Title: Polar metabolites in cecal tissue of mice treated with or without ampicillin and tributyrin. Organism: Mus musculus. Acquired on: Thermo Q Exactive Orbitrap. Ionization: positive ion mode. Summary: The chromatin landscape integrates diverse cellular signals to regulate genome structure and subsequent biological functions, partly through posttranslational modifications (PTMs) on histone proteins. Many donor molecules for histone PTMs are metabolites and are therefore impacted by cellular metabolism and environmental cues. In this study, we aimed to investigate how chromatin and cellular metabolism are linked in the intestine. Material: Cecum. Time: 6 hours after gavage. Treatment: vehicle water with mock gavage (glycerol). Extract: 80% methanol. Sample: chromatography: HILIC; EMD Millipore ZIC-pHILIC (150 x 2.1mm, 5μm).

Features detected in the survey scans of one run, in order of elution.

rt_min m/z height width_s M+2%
2.11 131.086 5.0e4 7 -
2.11 418.352 4.9e4 14 -
2.11 69.070 4.8e4 14 -
2.11 192.151 4.6e4 7 -
2.11 175.148 4.5e4 11 -
2.11 83.049 4.4e4 19 -
2.11 411.347 4.2e4 12 -
2.11 190.050 3.8e4 7 -
2.11 97.101 3.8e4 32 -
2.11 384.311 3.8e4 16 -
2.11 133.101 3.6e4 12 -
2.11 71.084 3.6e4 11 -
2.11 139.075 3.6e4 9 -
2.11 696.528 5.7e5 11 -
2.11 660.554 5.7e5 9 -
2.11 645.546 5.6e5 9 -
2.11 516.390 5.4e5 12 -
2.11 740.554 5.0e5 23 -
2.11 518.405 4.5e5 9 -
2.11 692.493 4.4e5 11 -
2.11 751.512 4.3e5 9 -
2.11 863.753 3.4e5 11 -
2.11 600.468 3.3e5 9 -
2.11 438.379 2.2e5 7 -
2.14 359.316 5.4e5 12 -
2.14 91.054 3.4e5 11 -
2.14 415.342 2.7e5 9 -
2.14 72.976 2.3e5 12 -
2.14 433.353 1.4e5 9 -
2.14 343.154 1.2e5 14 -
2.14 430.389 1.1e5 12 -
2.14 386.209 9.0e4 10 -
2.14 368.316 8.9e4 14 -
2.14 330.246 8.8e4 7 -
2.14 211.169 8.6e4 12 -
2.14 388.341 8.2e4 14 -
2.14 401.341 8.0e4 9 -
2.14 380.337 7.4e4 14 -
2.14 133.065 7.0e4 9 -
2.14 416.373 7.0e4 12 -
2.14 93.070 6.7e4 18 -
2.14 400.305 6.7e4 18 -
2.14 398.342 5.3e4 9 -
2.14 305.247 5.1e4 18 -
2.14 129.054 4.9e4 12 -
2.14 394.353 4.6e4 9 -
2.14 356.262 4.6e4 7 -
2.14 55.054 4.5e4 11 -
2.14 284.295 3.7e4 12 -
2.14 163.112 3.6e4 21 -
2.14 242.175 3.6e4 14 -
2.14 532.384 4.9e5 10 -
2.14 825.658 4.2e5 28 -
2.14 620.437 3.9e5 9 -
2.14 556.441 3.9e5 9 -
2.14 804.589 3.4e5 14 -
2.16 405.321 3.9e5 12 -
2.16 352.257 2.7e5 16 -
2.16 397.201 2.0e5 16 -
2.16 107.085 1.8e5 16 -
2.16 295.118 1.7e5 14 -
2.16 345.264 1.6e5 18 -
2.16 299.149 1.2e5 14 -
2.16 392.338 1.1e5 14 -
2.16 370.332 1.1e5 16 -
2.16 326.305 1.1e5 16 -
2.16 398.241 1.0e5 7 -
2.16 344.280 9.6e4 16 -
2.16 298.274 8.6e4 19 -
2.16 261.221 8.4e4 23 -
2.16 414.216 7.2e4 7 -
2.16 395.277 7.1e4 9 -
2.16 402.285 6.9e4 18 -
2.16 324.262 6.9e4 18 -
2.16 300.290 6.8e4 10 -
2.16 386.290 6.6e4 14 -
2.16 282.279 6.4e4 12 -
2.16 408.369 6.4e4 14 -
2.16 341.269 6.1e4 14 -
2.16 332.149 6.0e4 12 -
2.16 437.194 6.0e4 7 -
2.16 321.242 5.7e4 21 -
2.16 339.253 4.7e4 30 -
2.16 297.133 4.6e4 18 -
2.16 386.327 4.5e4 18 -
2.16 118.065 4.4e4 16 -
2.16 224.164 4.0e4 11 -
2.16 411.251 3.9e4 12 -
2.16 147.065 3.7e4 9 -
2.17 775.545 5.8e5 14 -
2.17 846.442 5.8e5 7 -
2.17 628.183 5.7e5 10 -
2.17 611.356 5.6e5 9 -
2.17 848.652 5.4e5 18 -
2.17 699.407 4.1e5 7 -
2.17 827.671 4.0e5 12 -
2.17 468.390 3.8e5 18 -
2.17 472.363 3.5e5 11 -
2.19 357.300 4.6e5 14 -
2.19 327.253 3.1e5 16 -
